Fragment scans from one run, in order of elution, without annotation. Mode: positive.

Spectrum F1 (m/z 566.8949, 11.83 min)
226.951/100
158.964/42
227.958/9
159.968/8
501.369/7
312.288/7
264.269/7
178.992/6
298.902/6
284.277/6
216.917/6
285.299/6
134.108/6
211.150/6
191.139/6
284.287/6
71.097/6
157.024/6
230.925/6
265.275/6
145.094/5
355.879/5
434.881/5
563.408/5
288.334/5
393.879/5
228.946/5
312.327/5
362.930/5
388.153/5
548.527/5
283.265/5
286.308/5
564.375/5
300.334/4
309.167/4

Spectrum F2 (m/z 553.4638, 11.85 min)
553.458/100
226.950/56
550.648/28
550.615/27
158.967/18
225.108/16
141.085/16
366.888/15
551.630/15
379.944/14
502.870/14
550.681/13
550.387/13
314.164/13
316.325/13
485.328/13
536.537/12
551.493/12
229.229/12
361.286/11
267.325/11
375.267/11
551.346/11
181.082/10
227.792/9
295.104/8
365.275/8
551.283/7
550.289/6
548.862/5
269.296/5
406.323/5
337.241/4
496.521/3

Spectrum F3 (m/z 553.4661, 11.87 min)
226.951/100
336.251/55
230.930/53
249.163/51
216.922/50
158.966/49
145.849/48
475.271/46
550.630/46
109.102/45
536.550/44
121.105/41
271.281/41
417.292/41
187.012/38
550.376/38
218.045/37
491.291/37
230.196/36
489.287/36
302.298/35
393.199/33
411.228/32
436.262/32
496.458/31
501.928/31
482.264/30
415.279/29
497.957/28
551.622/28
497.363/24
549.243/23
298.915/22
450.235/22
473.291/22
537.541/22

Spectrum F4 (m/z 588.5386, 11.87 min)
385.175/100
226.949/82
105.072/79
329.245/76
585.221/74
207.824/73
555.361/73
217.095/71
347.214/71
518.456/66
135.005/65
259.276/65
376.882/63
244.128/61
251.126/61
312.342/60
375.313/58
530.440/58
159.968/56
230.924/56
259.039/56
481.893/56
569.474/56
585.553/56
273.023/55
459.405/53
295.158/52
386.159/52
520.333/52
311.291/50
577.505/50
586.459/50
586.424/48
586.256/47
446.369/45
331.262/44

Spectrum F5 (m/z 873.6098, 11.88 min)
226.949/100
617.358/85
498.905/46
618.375/35
440.345/24
701.935/23
391.261/21
840.604/21
871.695/21
202.166/20
616.193/20
123.087/20
500.339/20
532.405/19
869.673/19
305.234/19
499.903/19
837.614/19
187.191/18
194.081/18
328.224/18
131.086/17
612.540/17
838.034/17
158.971/17
430.912/17
573.425/17
145.007/17
197.080/17
218.922/17
267.202/17
568.890/16
209.145/16
243.954/16
293.234/16
739.501/16

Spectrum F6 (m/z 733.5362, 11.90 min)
226.952/100
498.899/51
677.479/47
362.927/46
676.469/43
665.538/41
665.446/36
145.190/36
158.964/33
235.105/32
423.201/30
189.060/29
363.930/29
588.522/29
579.553/28
345.153/28
231.217/27
579.505/27
207.097/26
517.384/25
430.917/25
431.262/25
242.924/24
339.296/24
666.462/23
294.940/23
649.570/23
120.009/22
329.256/22
351.225/22
392.292/22
531.178/22
589.386/21
665.453/21
165.110/21
199.107/21

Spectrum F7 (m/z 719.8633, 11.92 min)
649.514/100
226.952/48
662.448/43
717.588/41
325.298/40
566.481/36
632.519/36
97.071/35
432.892/35
716.557/35
242.735/34
457.409/34
158.963/33
162.027/33
330.889/33
717.397/33
124.049/32
717.532/32
583.553/31
177.131/30
178.022/30
242.295/29
447.875/29
482.510/29
545.438/29
207.879/29
634.868/29
208.137/28
362.921/28
189.156/27
399.198/27
447.909/27
544.504/27
683.245/27
597.653/27
436.267/25

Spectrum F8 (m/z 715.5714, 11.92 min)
715.562/100
242.923/61
711.624/58
713.651/53
226.951/48
294.216/48
331.183/46
655.601/42
347.232/41
363.934/41
447.333/41
430.953/40
648.466/40
164.006/39
279.121/39
540.492/39
279.147/38
383.320/38
348.903/37
378.906/37
433.268/37
174.928/36
471.269/36
562.505/36
650.579/36
583.866/35
557.508/35
184.073/34
256.956/34
325.261/34
651.549/34
293.323/33
362.926/33
539.508/33
649.492/33
175.031/32

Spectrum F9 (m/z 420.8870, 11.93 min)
419.276/100
217.078/47
419.176/47
419.315/43
216.922/43
189.205/42
218.917/42
366.221/42
165.097/41
207.123/39
335.176/38
226.950/37
354.266/36
240.926/34
146.975/32
149.059/32
280.951/31
347.315/30
243.933/30
332.258/30
216.240/29
220.101/29
402.307/26
361.196/25
293.231/23
405.313/20
418.220/19
405.457/6

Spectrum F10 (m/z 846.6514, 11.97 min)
226.951/100
557.676/61
500.361/57
844.577/57
184.081/52
380.254/51
784.590/50
352.902/46
248.154/45
787.498/45
265.190/44
208.008/43
251.195/42
135.114/42
593.445/42
201.160/41
145.101/40
185.135/40
487.315/40
592.424/40
702.854/40
708.444/39
708.497/39
337.255/37
515.884/37
186.138/36
435.130/36
501.361/36
701.500/36
786.588/36
844.594/36
73.954/35
199.155/35
489.320/35
537.542/35
107.917/35

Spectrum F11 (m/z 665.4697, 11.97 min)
226.948/100
662.613/80
523.463/70
663.437/57
262.970/45
338.301/45
283.265/44
663.608/44
119.080/43
529.457/43
377.278/43
362.908/41
362.941/39
464.271/37
225.253/36
205.791/35
294.930/35
636.890/34
205.076/33
217.926/33
526.495/33
311.287/31
446.143/31
311.922/31
600.521/31
246.899/30
366.900/30
498.896/30
650.398/30
269.996/28
352.890/28
540.484/28
158.961/27
322.971/27
407.398/27
465.223/27

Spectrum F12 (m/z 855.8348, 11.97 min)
226.949/100
702.854/39
118.123/36
256.262/35
537.413/33
606.801/33
525.446/32
655.444/32
580.387/31
516.263/30
285.296/29
547.484/29
320.826/29
339.183/29
379.919/29
430.910/29
432.917/29
675.594/29
853.715/29
585.887/28
733.533/28
853.801/28
237.131/27
243.936/27
457.435/27
809.512/27
715.545/26
242.921/26
412.242/26
447.913/26
718.501/26
798.627/26
853.847/26
296.199/25
373.374/25
488.326/25

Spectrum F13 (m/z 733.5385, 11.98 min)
226.950/100
158.960/62
430.917/37
362.927/28
676.461/27
431.288/22
317.802/22
731.557/22
578.493/21
356.344/21
294.945/20
271.229/20
184.076/19
609.518/19
120.963/19
597.484/18
74.028/18
270.970/18
534.053/18
689.535/17
159.968/17
214.009/17
254.244/17
101.060/16
637.954/16
695.507/16
326.947/16
430.978/16
498.901/16
638.889/16
677.357/16
340.294/15
429.967/15
533.506/15
729.547/15
688.423/15

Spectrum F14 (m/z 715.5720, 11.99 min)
226.950/100
347.217/66
508.135/25
539.494/25
184.082/24
557.535/24
713.587/24
325.271/20
556.546/19
627.604/19
701.185/19
158.964/19
362.945/19
379.914/19
325.296/18
579.388/18
651.419/18
714.031/18
121.099/17
416.693/17
430.905/17
711.666/17
326.067/17
347.272/16
447.246/16
515.908/16
558.533/16
575.527/16
673.400/16
713.627/16
189.162/15
333.221/15
441.096/15
572.509/15
647.550/15
692.773/15

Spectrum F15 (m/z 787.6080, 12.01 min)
122.097/100
787.603/74
255.181/63
566.893/59
378.900/50
785.660/46
244.919/45
582.902/43
294.937/42
498.917/42
560.466/41
695.268/41
158.959/40
766.669/40
692.797/39
702.898/39
226.952/38
583.873/37
650.866/37
262.248/36
563.512/36
624.825/36
491.214/35
723.684/35
724.609/35
616.596/33
692.051/33
446.891/32
784.569/32
448.917/31
469.326/31
589.649/31
635.552/31
664.459/31
719.569/31
741.491/31

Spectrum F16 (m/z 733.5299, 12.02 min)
226.952/100
158.963/80
676.477/75
498.901/66
677.476/64
578.488/62
566.883/60
362.925/53
381.431/45
733.529/45
185.070/44
330.055/41
184.080/41
693.559/40
120.985/38
207.198/38
340.368/38
323.043/37
531.185/37
131.158/36
311.207/36
447.200/35
645.514/35
255.207/34
463.034/34
483.342/34
579.491/34
195.117/34
420.876/34
466.843/34
729.612/34
731.545/34
229.142/33
294.948/32
453.366/32
491.951/32

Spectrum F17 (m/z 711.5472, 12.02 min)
226.955/100
667.460/81
556.508/63
347.224/58
607.370/54
164.010/51
294.238/50
557.516/50
430.913/49
362.929/47
242.918/45
379.945/45
709.569/44
578.545/43
217.193/41
459.276/40
457.304/39
321.169/38
568.476/38
216.917/37
294.927/37
569.499/37
107.086/36
403.355/35
671.378/35
251.235/34
427.220/34
591.355/34
465.267/33
121.097/32
566.865/32
577.403/32
708.573/32
243.179/31
361.265/31
421.322/31

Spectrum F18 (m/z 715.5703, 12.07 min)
226.955/100
712.655/99
347.214/92
107.966/83
242.925/74
392.297/68
556.503/68
254.060/65
647.442/65
275.167/63
271.245/62
301.175/62
168.075/58
229.195/58
706.755/58
326.281/56
329.234/56
431.237/56
349.223/55
378.893/54
557.505/54
637.501/54
595.558/50
713.521/50
263.127/49
339.292/49
98.867/47
188.110/46
398.891/46
713.589/46
158.961/45
440.668/45
459.845/45
585.558/45
644.541/45
662.530/45

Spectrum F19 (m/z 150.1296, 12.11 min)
135.110/100
134.100/97
133.073/84
120.083/63
121.086/53
139.061/45
94.062/44
120.062/43
136.108/39
122.082/38
119.064/36
106.066/35
135.952/12

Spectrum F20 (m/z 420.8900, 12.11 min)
216.922/100
419.311/78
193.097/66
351.182/61
103.017/58
193.020/58
295.190/57
209.106/49
218.920/44
419.279/44
90.974/43
298.363/42
365.184/42
148.936/40
167.059/40
216.970/39
226.948/39
361.204/39
187.105/38
319.222/37
158.959/36
418.359/36
290.866/35
321.149/35
359.799/33
321.198/32
418.421/29
351.219/28
401.304/28
419.235/26
419.345/26
220.158/5

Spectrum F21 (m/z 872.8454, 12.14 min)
226.950/100
430.917/55
702.886/53
838.842/52
158.963/44
362.921/42
708.836/41
155.078/38
475.346/36
480.346/36
277.204/35
567.896/31
870.755/31
267.205/30
514.872/30
569.367/30
702.848/30
161.001/28
497.999/28
601.379/28
816.885/28
397.285/27
431.904/27
520.484/27
800.551/27
824.247/27
829.801/27
869.891/27
869.687/26
331.150/24
529.063/24
570.929/24
627.229/24
870.693/24

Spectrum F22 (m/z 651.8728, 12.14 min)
226.951/100
158.962/80
293.930/59
243.930/57
283.287/52
312.987/51
547.489/46
212.131/40
447.895/40
224.150/38
649.426/38
592.622/37
243.970/36
630.606/36
379.913/35
301.228/34
430.908/34
448.845/34
242.926/33
329.253/32
378.894/32
362.914/31
380.111/31
174.939/30
379.305/30
468.902/30
379.123/29
454.712/29
513.317/29
518.498/29
542.015/29
568.645/29
465.210/28
648.629/28
473.280/27
500.478/27

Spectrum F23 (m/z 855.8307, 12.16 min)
226.949/100
430.919/71
362.926/63
331.190/56
460.959/54
158.966/52
311.941/47
851.720/43
853.718/43
541.320/41
189.134/39
242.918/39
793.547/39
478.281/38
226.212/37
336.167/35
391.278/35
853.562/35
447.901/34
581.317/34
617.389/34
740.455/34
852.521/34
276.942/33
284.297/33
294.940/33
401.960/33
597.376/33
790.572/32
285.241/32
598.402/32
853.180/32
854.219/32
399.981/31
605.522/31
184.078/30

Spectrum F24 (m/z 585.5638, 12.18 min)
226.952/100
311.295/41
158.966/38
582.867/33
155.073/33
583.540/31
539.070/25
383.956/24
518.482/24
583.473/24
554.895/24
175.953/23
243.942/22
543.225/22
583.405/22
299.280/20
419.857/20
519.346/20
177.068/19
242.918/18
403.278/18
460.379/18
582.589/18
313.324/17
503.321/17
525.428/17
129.982/17
545.722/17
383.219/16
529.462/16
583.280/16
583.900/16
402.827/15
469.333/15
519.482/15
582.373/15

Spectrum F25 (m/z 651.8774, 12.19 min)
226.949/100
518.494/46
158.959/44
135.123/41
282.280/40
577.894/39
242.926/38
200.947/35
336.978/35
226.972/35
380.068/35
379.254/34
447.918/31
377.247/30
507.982/30
243.958/29
291.144/29
519.484/29
610.559/29
195.100/28
294.940/28
392.184/28
148.053/27
207.180/27
315.194/27
396.295/27
648.917/27
189.088/26
276.942/26
362.933/26
419.935/26
474.003/26
340.323/25
540.299/25
325.155/25
587.534/24

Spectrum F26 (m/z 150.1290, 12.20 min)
135.105/100
119.059/46
136.105/32
134.096/31
93.054/29
121.099/26
122.053/22
150.130/22
107.068/18
106.068/17
121.084/13

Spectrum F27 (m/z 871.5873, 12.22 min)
226.950/100
593.270/74
430.918/70
362.931/52
95.083/45
498.906/37
591.311/35
592.284/35
733.599/33
223.147/32
533.257/29
801.695/29
239.188/28
309.185/28
522.560/28
805.608/28
167.108/28
868.789/28
292.204/27
594.265/26
653.639/26
293.160/26
420.881/26
463.299/26
503.866/26
801.475/26
868.844/26
460.935/25
735.270/25
869.711/25
267.050/25
590.398/25
741.528/25
808.523/25
149.096/24
183.122/24

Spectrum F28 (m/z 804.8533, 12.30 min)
226.951/100
430.914/61
498.899/61
362.930/35
598.047/32
802.657/31
447.901/28
498.931/27
734.514/26
158.963/25
424.188/25
624.815/25
629.797/25
184.067/24
306.212/24
521.178/23
665.514/23
744.498/23
375.314/23
664.991/23
667.825/23
770.687/23
425.853/22
462.858/22
111.120/22
499.918/22
605.488/22
634.869/22
702.875/22
802.595/22
457.852/21
733.549/21
737.563/21
800.455/21
307.111/21
432.904/21

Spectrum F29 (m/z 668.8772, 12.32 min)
226.950/100
430.917/91
362.927/63
498.896/51
666.633/47
158.964/43
458.994/37
666.456/35
665.627/33
667.373/33
462.028/33
566.881/31
665.807/31
634.398/30
603.503/29
464.901/28
666.515/27
564.659/26
226.841/25
528.478/25
339.337/25
447.952/25
642.166/25
666.726/25
395.104/24
431.902/24
447.897/24
329.246/23
465.210/23
264.938/22
467.233/22
665.458/22
467.130/22
617.385/22
438.206/21
446.900/21

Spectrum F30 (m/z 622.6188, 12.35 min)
622.611/100
338.345/45
311.291/37
226.951/23
158.960/23
265.271/18
272.978/17
312.291/16
284.929/16
305.266/16
535.409/15
352.267/14
556.892/14
264.262/14
341.223/14
270.990/14
218.925/13
273.175/13
216.920/13
551.157/13
298.912/13
339.348/13
430.908/13
485.293/13
619.356/12
459.257/12
604.857/12
620.398/12
217.078/12
271.993/12
286.281/12
356.362/12
582.253/12
612.418/12
465.334/11
619.447/11

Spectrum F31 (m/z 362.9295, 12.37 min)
158.962/100
226.953/34
124.114/28
147.973/22
119.056/22
269.107/22
136.890/20
179.066/20
219.756/20
361.226/19
131.046/18
199.868/17
361.271/16
90.976/16
219.853/16
271.150/15
171.072/14
314.199/14
123.099/13
178.981/12
227.951/12
112.127/11
181.789/11
136.040/2

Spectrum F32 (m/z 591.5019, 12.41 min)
591.494/100
312.326/15
226.948/9
589.458/8
588.458/7
542.496/7
407.787/6
588.503/6
433.392/6
351.218/6
158.958/6
182.086/6
216.922/6
339.105/6
537.924/6
311.300/5
321.154/5
450.096/5
279.150/5
460.434/5
560.356/5
333.271/5
429.431/5
567.687/5
460.054/4
539.027/4
469.811/4
509.187/4
589.603/4
370.206/4
515.192/4
489.275/4
529.694/4
589.361/4
589.415/4
430.028/3

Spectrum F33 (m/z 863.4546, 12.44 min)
226.950/100
158.964/16
294.935/15
500.357/7
591.486/7
861.622/5
227.955/5
175.149/5
201.175/4
652.580/4
253.195/4
430.920/4
176.983/4
199.146/4
613.501/4
168.129/4
185.132/4
209.148/4
277.180/4
293.125/4
228.959/4
398.292/4
366.267/3
799.655/3
251.180/3
293.221/3
817.607/3
295.934/3
592.413/3
861.832/3
463.354/3
551.208/3
634.877/3
711.628/3
741.586/3
477.438/3

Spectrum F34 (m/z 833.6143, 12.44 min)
430.916/100
833.607/91
498.902/66
566.888/60
362.925/58
226.952/53
184.073/43
831.587/36
294.934/32
263.120/31
831.711/22
634.885/22
265.157/21
365.293/20
556.891/20
708.454/20
209.100/20
830.877/20
338.223/20
372.720/19
561.524/19
57.933/18
475.285/18
591.493/18
829.713/18
285.057/18
323.289/18
702.479/18
830.622/17
405.293/17
540.876/17
676.575/17
766.556/17
769.472/17
158.958/16
574.384/16

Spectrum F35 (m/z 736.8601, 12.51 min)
226.949/100
430.912/65
362.926/61
591.500/58
433.257/51
286.853/50
734.563/48
566.921/47
528.963/46
431.929/45
164.013/41
211.118/40
654.813/38
472.904/35
158.969/34
498.903/34
670.602/34
673.372/34
733.592/34
634.864/32
363.915/31
228.997/30
203.175/29
302.299/29
363.961/29
424.135/28
498.945/28
503.888/28
397.131/27
702.928/27
219.143/27
699.547/27
720.283/27
734.521/26

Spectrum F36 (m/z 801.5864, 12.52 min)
801.583/100
465.207/78
235.131/73
362.927/64
799.660/54
637.533/53
222.216/50
226.953/50
696.578/50
215.142/48
531.395/48
669.692/46
732.473/46
364.933/45
415.297/45
724.121/44
157.101/42
120.976/41
406.973/41
434.893/41
653.648/41
798.622/41
184.068/40
732.521/39
733.485/39
796.897/39
359.256/38
733.581/38
420.882/37
535.055/37
587.486/37
798.565/37
474.384/36
487.970/36
797.657/36
226.942/35

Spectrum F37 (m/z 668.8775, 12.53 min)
362.927/100
158.966/83
226.951/79
430.913/70
311.289/40
666.641/36
625.576/29
196.988/29
185.154/27
160.989/26
326.401/26
284.265/25
260.091/25
611.818/25
266.747/22
294.937/22
182.041/21
410.423/21
629.467/21
512.479/21
648.385/21
665.442/21
260.261/20
232.223/20
603.317/20
649.414/20
135.003/19
424.307/19
513.492/19
524.465/19
280.179/18
283.257/18
283.280/18
298.917/18
113.994/17
468.256/17

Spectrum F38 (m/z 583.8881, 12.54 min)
242.927/100
109.102/85
226.948/85
197.930/82
238.954/69
243.939/69
387.311/67
313.272/66
158.976/63
376.366/60
447.198/60
581.466/60
283.263/54
383.172/54
581.370/52
488.400/51
548.573/51
174.931/49
184.000/46
289.135/46
357.971/46
446.975/45
498.833/45
227.951/42
311.297/40
334.012/40
337.160/40
490.398/40
496.282/40
315.042/39
551.540/36
72.051/31
519.377/30
265.226/25

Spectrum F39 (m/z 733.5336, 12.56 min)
226.951/100
362.923/78
430.913/62
158.959/57
579.489/39
227.959/33
569.594/28
354.884/26
389.215/26
178.019/25
285.127/25
498.903/25
294.936/24
664.442/24
665.365/24
733.540/24
280.155/23
363.922/23
566.899/23
674.647/23
702.896/22
408.306/21
693.515/21
273.257/20
339.298/20
681.474/20
704.875/20
731.611/20
270.980/20
431.899/20
687.301/20
225.211/19
296.157/19
594.502/19
629.597/19
634.893/19

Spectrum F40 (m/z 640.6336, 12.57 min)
226.949/100
640.637/46
362.924/41
216.934/35
308.940/32
638.718/31
312.324/29
503.406/29
369.189/28
341.149/28
624.794/27
389.219/27
457.137/27
299.002/26
155.182/24
158.958/24
455.366/24
370.210/24
354.346/23
372.191/23
638.552/23
371.169/22
372.990/22
301.210/21
419.238/21
283.261/20
356.352/20
352.804/19
488.871/19
620.621/19
588.301/18
637.408/18
638.601/18
311.300/17

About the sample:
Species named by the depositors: Bryozoan and Tunicates
Instrument: maXis
Preparation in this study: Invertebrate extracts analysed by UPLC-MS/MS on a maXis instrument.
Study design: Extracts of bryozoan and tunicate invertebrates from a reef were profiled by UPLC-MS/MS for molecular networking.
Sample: method: UPLC-MS/MS, maXis; material: invertebrate extract (bryozoan or tunicate)
Project: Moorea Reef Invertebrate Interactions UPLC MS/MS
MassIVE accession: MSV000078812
